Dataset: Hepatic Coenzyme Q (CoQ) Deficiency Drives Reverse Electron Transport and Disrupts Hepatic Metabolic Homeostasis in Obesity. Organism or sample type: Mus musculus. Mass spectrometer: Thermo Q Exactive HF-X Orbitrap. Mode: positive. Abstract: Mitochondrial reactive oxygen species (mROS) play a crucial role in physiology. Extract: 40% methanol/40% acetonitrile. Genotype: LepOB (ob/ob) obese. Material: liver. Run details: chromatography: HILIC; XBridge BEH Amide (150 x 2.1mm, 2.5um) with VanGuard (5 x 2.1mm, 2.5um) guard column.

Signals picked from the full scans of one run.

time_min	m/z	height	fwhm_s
5.01	196.181	1.7e4	12
5.01	234.082	1.4e4	11
5.01	288.290	1.4e4	9
5.03	125.996	1.7e5	12
5.03	122.082	9.9e4	19
5.03	553.013	1.4e4	18
5.05	150.000	1.2e5	27
5.05	126.048	1.2e5	14
5.05	126.074	6.0e4	19
5.05	148.133	5.5e4	7
5.05	276.101	4.5e4	7
5.05	585.555	2.9e4	11
5.05	265.116	2.9e4	18
5.05	149.003	2.4e4	20
5.05	920.073	1.6e4	10
5.07	604.529	2.4e4	10
5.07	181.979	2.3e4	27
5.07	502.069	2.3e4	12
5.07	650.058	2.1e4	14
5.07	150.008	1.9e4	32
5.07	145.044	1.7e4	22
5.07	247.227	1.5e4	9
5.09	773.077	1.3e5	15
5.09	395.025	6.3e4	12
5.09	163.978	3.8e4	19
5.09	503.062	3.6e4	16
5.09	593.538	3.2e4	7
5.09	124.076	2.4e4	10
5.09	125.945	2.3e4	15
5.09	80.965	2.2e4	18
5.09	126.372	2.0e4	23
5.09	322.847	1.9e4	13
5.09	659.053	1.8e4	10
5.09	876.109	1.7e4	11
5.09	206.118	1.6e4	7
5.09	330.137	1.6e4	15
5.11	406.016	3.1e4	14
5.11	252.036	2.5e4	17
5.11	300.126	2.1e4	18
5.11	396.023	1.8e4	11
5.11	125.673	1.7e4	15
5.11	126.373	1.5e4	10
5.11	154.134	1.5e4	24
5.11	721.561	1.4e4	14
5.13	626.081	1.2e5	14
5.13	648.063	8.4e4	15
5.13	270.010	7.3e4	15
5.13	104.125	7.2e4	5
5.13	400.029	5.8e4	18
5.13	789.042	2.5e4	11
5.13	399.037	2.3e4	24
5.13	811.024	2.1e4	20
5.13	479.514	2.1e4	11
5.13	130.022	1.9e4	11
5.13	437.976	1.8e4	28
5.13	427.998	1.8e4	21
5.15	273.018	1.5e5	21
5.15	435.980	1.3e5	28
5.15	330.010	1.2e5	19
5.15	163.969	1.1e5	19
5.15	476.306	8.4e4	9
5.15	306.994	7.3e4	23
5.15	539.013	6.0e4	20
5.15	206.991	5.7e4	23
5.15	560.995	5.5e4	27
5.15	359.124	4.6e4	19
5.15	153.033	4.4e4	6
5.15	686.010	3.9e4	22
5.15	525.043	3.9e4	20
5.15	664.027	3.5e4	16
5.15	189.018	3.1e4	23
5.15	265.017	3.1e4	9
5.15	430.162	2.1e4	16
5.15	248.018	2.1e4	22
5.15	403.233	2.0e4	114
5.15	520.333	1.9e4	18
5.15	332.006	1.9e4	18
5.15	542.022	1.8e4	19
5.15	427.978	1.6e4	16
5.17	203.053	1.3e5	11
5.17	327.975	1.0e5	6
5.17	457.962	7.7e4	29
5.17	155.043	6.8e4	9
5.17	392.968	4.8e4	6
5.17	171.982	4.5e4	41
5.17	182.025	3.3e4	9
5.17	403.961	3.2e4	6
5.17	140.032	3.0e4	16
5.17	312.961	2.7e4	5
5.17	104.370	2.6e4	7
5.17	386.124	2.5e4	18
5.17	170.989	2.5e4	5
5.17	361.950	2.4e4	8
5.17	103.846	2.2e4	6
5.17	115.051	2.1e4	6
5.17	103.845	1.4e4	5
5.17	104.371	1.4e4	5
5.17	170.097	1.4e4	40
5.19	203.962	1.3e5	7
5.19	116.107	8.3e4	7
